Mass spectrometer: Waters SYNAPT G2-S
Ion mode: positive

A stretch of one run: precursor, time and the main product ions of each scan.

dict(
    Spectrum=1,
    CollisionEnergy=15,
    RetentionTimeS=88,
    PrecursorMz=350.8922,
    mz=[142.922, 176.952, 184.900, 196.109, 196.884, 214.919, 216.955, 227.891, 242.863, 258.885, 262.856, 266.851, 268.863, 268.873, 276.905, 290.908, 294.839, 314.863],
    rel_int=[376, 339, 376, 339, 339, 999, 367, 486, 917, 486, 367, 495, 441, 673, 522, 440, 376, 651]
)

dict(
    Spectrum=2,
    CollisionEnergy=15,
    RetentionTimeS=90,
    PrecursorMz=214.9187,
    mz=[59.058, 70.014, 79.054, 87.886, 100.852, 117.917, 130.829, 136.953, 143.032, 144.974, 158.930, 169.960, 176.967, 179.989, 183.969, 186.122, 188.007, 197.779],
    rel_int=[576, 999, 883, 956, 999, 579, 912, 622, 680, 767, 825, 739, 622, 622, 652, 594, 594, 652]
)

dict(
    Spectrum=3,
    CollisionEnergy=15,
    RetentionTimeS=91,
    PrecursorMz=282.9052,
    mz=[56.965, 84.962, 105.036, 126.914, 160.918, 162.907, 174.101, 174.882, 177.099, 185.132, 186.926, 199.071, 199.772, 206.892, 240.927, 242.925, 250.972, 258.230],
    rel_int=[311, 442, 344, 411, 663, 462, 437, 369, 411, 680, 613, 353, 386, 327, 361, 999, 428, 688]
)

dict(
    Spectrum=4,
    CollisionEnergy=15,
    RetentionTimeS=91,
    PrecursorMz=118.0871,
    mz=[58.063, 77.039, 93.098, 95.859, 118.086],
    rel_int=[999, 244, 111, 119, 805]
)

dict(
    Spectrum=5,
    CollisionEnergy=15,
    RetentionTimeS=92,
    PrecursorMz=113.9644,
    mz=[53.599, 98.038],
    rel_int=[999, 540]
)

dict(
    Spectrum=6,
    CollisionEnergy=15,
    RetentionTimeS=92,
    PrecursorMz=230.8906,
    mz=[82.939, 96.089, 100.951, 115.075, 116.942, 116.947, 128.946, 140.918, 148.909, 158.929, 161.084, 172.937, 174.882, 181.023, 190.081, 190.946, 191.082, 196.903],
    rel_int=[259, 223, 241, 259, 755, 414, 447, 565, 385, 764, 235, 999, 412, 235, 235, 247, 235, 235]
)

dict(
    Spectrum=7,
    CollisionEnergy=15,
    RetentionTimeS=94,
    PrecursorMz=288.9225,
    mz=[78.988, 80.985, 102.056, 102.936, 112.899, 155.900, 158.928, 164.077, 173.897, 181.064, 202.891, 211.223, 214.920, 222.886, 224.915, 225.912, 247.282, 267.229],
    rel_int=[977, 821, 633, 699, 833, 611, 596, 699, 755, 777, 788, 699, 999, 621, 644, 766, 677, 777]
)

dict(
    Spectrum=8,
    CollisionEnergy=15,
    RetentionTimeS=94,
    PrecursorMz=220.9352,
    mz=[51.932, 84.082, 116.969, 119.974, 120.058, 120.955, 123.091, 140.958, 148.907, 148.915, 161.054, 162.948, 167.990, 175.125, 175.982, 178.076, 179.992, 187.125],
    rel_int=[385, 385, 493, 541, 505, 530, 481, 554, 674, 999, 470, 590, 397, 445, 770, 409, 518, 734]
)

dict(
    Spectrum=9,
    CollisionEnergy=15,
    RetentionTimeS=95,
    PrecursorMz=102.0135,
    mz=[68.342, 94.074],
    rel_int=[999, 959]
)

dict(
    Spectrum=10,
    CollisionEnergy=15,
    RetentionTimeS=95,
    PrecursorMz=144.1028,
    mz=[84.959, 102.012, 103.055, 120.023, 128.051, 128.068, 130.028, 144.102],
    rel_int=[169, 134, 130, 390, 102, 185, 124, 999]
)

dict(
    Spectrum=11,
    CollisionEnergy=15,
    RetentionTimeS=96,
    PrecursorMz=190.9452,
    mz=[79.054, 88.938, 106.067, 107.051, 108.053, 108.926, 116.968, 121.010, 132.918, 134.891, 135.014, 135.047, 152.067, 158.930, 173.082, 175.076, 175.918],
    rel_int=[163, 174, 413, 999, 196, 152, 772, 347, 152, 163, 283, 337, 359, 348, 326, 359, 194]
)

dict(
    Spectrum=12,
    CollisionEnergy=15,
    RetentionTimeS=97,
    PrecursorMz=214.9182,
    mz=[83.009, 84.962, 86.021, 87.993, 88.948, 99.005, 104.849, 106.992, 112.967, 118.921, 130.006, 135.976, 135.991, 136.932, 140.915, 156.956, 156.977, 177.798],
    rel_int=[400, 354, 554, 490, 400, 554, 354, 500, 726, 944, 400, 999, 363, 886, 718, 890, 372, 354]
)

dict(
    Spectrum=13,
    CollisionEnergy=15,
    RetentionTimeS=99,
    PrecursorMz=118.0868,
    mz=[69.011, 77.038, 93.056, 116.060, 118.087],
    rel_int=[221, 226, 221, 106, 999]
)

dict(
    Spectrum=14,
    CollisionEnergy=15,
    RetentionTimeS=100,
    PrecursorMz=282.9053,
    mz=[98.975, 109.050, 155.039, 158.931, 160.921, 177.915, 178.899, 190.853, 199.236, 200.939, 214.919, 224.936, 230.988, 243.155, 243.921, 243.951, 249.896, 251.109],
    rel_int=[395, 662, 441, 408, 627, 371, 755, 372, 383, 837, 972, 999, 604, 407, 383, 453, 523, 720]
)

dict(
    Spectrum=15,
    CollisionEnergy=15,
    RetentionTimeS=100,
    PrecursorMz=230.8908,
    mz=[84.954, 105.068, 116.944, 122.944, 128.945, 133.895, 134.893, 140.918, 144.094, 148.907, 172.931, 172.936, 173.082, 174.126, 180.961, 190.945, 210.948, 212.969],
    rel_int=[201, 171, 489, 154, 999, 163, 450, 703, 184, 223, 203, 509, 176, 193, 159, 159, 154, 180]
)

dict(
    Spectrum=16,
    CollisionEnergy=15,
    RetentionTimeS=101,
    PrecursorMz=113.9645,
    mz=[57.159, 61.675],
    rel_int=[924, 999]
)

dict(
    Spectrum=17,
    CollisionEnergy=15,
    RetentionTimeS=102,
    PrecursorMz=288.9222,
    mz=[94.931, 97.942, 124.866, 135.167, 145.186, 156.891, 170.203, 172.183, 190.045, 190.947, 206.901, 209.767, 214.245, 224.913, 228.023, 249.026, 257.183, 264.946],
    rel_int=[583, 687, 409, 389, 416, 761, 486, 402, 423, 416, 545, 437, 715, 999, 562, 409, 458, 402]
)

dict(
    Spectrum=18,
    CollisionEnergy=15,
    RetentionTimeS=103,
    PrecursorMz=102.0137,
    mz=[53.889, 58.237, 60.729, 67.869, 75.473, 97.781],
    rel_int=[253, 161, 276, 230, 207, 999]
)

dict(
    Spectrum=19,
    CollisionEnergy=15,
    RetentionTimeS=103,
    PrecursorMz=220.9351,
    mz=[64.999, 78.000, 100.934, 106.954, 116.971, 120.953, 120.965, 126.879, 130.078, 136.987, 138.966, 144.918, 156.976, 158.973, 181.934, 192.976, 205.840, 207.034],
    rel_int=[215, 228, 288, 215, 999, 711, 798, 235, 275, 282, 259, 282, 396, 396, 335, 288, 194, 329]
)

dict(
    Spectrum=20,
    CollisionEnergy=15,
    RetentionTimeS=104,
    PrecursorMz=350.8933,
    mz=[178.964, 188.910, 196.891, 206.903, 217.883, 224.910, 233.911, 242.866, 244.900, 246.881, 262.899, 266.975, 277.022, 288.856, 290.875, 303.872, 311.901, 318.810],
    rel_int=[644, 723, 946, 552, 565, 618, 920, 736, 605, 579, 631, 789, 946, 579, 999, 697, 552, 841]
)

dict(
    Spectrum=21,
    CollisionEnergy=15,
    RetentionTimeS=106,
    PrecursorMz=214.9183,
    mz=[72.019, 100.960, 112.965, 117.069, 130.140, 142.900, 156.958, 160.796, 164.921, 169.926, 174.965, 180.191, 180.985, 191.905, 205.788, 207.982, 208.084, 209.815],
    rel_int=[514, 535, 621, 543, 495, 601, 999, 572, 989, 582, 504, 902, 795, 553, 630, 524, 504, 699]
)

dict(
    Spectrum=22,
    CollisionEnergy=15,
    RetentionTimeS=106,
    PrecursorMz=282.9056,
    mz=[60.987, 84.961, 141.021, 145.147, 159.093, 162.068, 164.924, 170.908, 199.194, 201.080, 204.157, 216.980, 220.868, 222.920, 224.115, 225.911, 232.989, 250.915],
    rel_int=[658, 999, 519, 619, 468, 531, 480, 506, 493, 519, 696, 519, 531, 455, 544, 531, 519, 847]
)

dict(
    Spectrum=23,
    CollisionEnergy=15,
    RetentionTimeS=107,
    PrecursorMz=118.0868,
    mz=[60.986, 67.782, 67.796, 79.239, 85.632, 116.584, 118.087],
    rel_int=[89, 212, 246, 100, 156, 84, 999]
)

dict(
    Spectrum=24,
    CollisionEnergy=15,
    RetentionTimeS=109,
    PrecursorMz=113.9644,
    mz=[54.056, 84.498, 84.891],
    rel_int=[388, 999, 286]
)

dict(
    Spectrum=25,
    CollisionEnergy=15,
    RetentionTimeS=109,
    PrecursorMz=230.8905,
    mz=[84.960, 96.928, 100.952, 111.892, 112.925, 116.945, 126.983, 128.908, 128.943, 128.947, 130.067, 132.904, 134.957, 140.917, 150.915, 156.893, 158.928, 172.936],
    rel_int=[930, 486, 300, 298, 370, 687, 506, 375, 360, 297, 305, 486, 430, 700, 374, 395, 326, 999]
)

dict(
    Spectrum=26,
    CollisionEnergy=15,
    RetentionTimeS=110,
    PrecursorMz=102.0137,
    mz=[57.957, 60.909, 70.030, 71.091, 79.933, 94.116],
    rel_int=[922, 999, 905, 668, 845, 730]
)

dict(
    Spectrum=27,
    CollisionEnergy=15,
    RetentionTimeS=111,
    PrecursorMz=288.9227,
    mz=[61.068, 77.040, 97.991, 134.894, 135.024, 140.915, 158.928, 162.908, 172.009, 177.195, 186.899, 188.900, 190.947, 205.927, 206.901, 251.054, 263.910, 268.041],
    rel_int=[601, 674, 488, 456, 632, 999, 570, 478, 529, 467, 674, 633, 716, 456, 643, 581, 726, 684]
)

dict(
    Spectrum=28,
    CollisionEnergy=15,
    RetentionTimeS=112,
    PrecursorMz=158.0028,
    mz=[63.918, 72.985, 103.008, 108.994, 116.977, 121.085, 127.056, 129.054, 143.075, 144.082],
    rel_int=[793, 824, 428, 460, 999, 317, 555, 412, 365, 553]
)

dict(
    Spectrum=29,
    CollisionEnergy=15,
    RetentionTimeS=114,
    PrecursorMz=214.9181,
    mz=[94.923, 106.954, 109.025, 115.956, 118.923, 119.974, 124.978, 136.930, 146.976, 153.183, 155.887, 157.045, 158.929, 165.847, 171.028, 180.866, 182.817, 184.220],
    rel_int=[384, 311, 311, 283, 999, 384, 266, 280, 328, 243, 430, 300, 362, 480, 249, 305, 254, 243]
)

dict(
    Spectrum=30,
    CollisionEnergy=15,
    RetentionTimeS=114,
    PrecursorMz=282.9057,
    mz=[72.955, 89.061, 102.926, 122.953, 129.074, 154.939, 160.883, 164.912, 178.929, 199.942, 200.901, 205.875, 212.931, 214.918, 226.912, 264.911, 265.104, 266.992],
    rel_int=[512, 662, 712, 712, 524, 524, 699, 737, 674, 475, 999, 624, 687, 724, 649, 562, 674, 662]
)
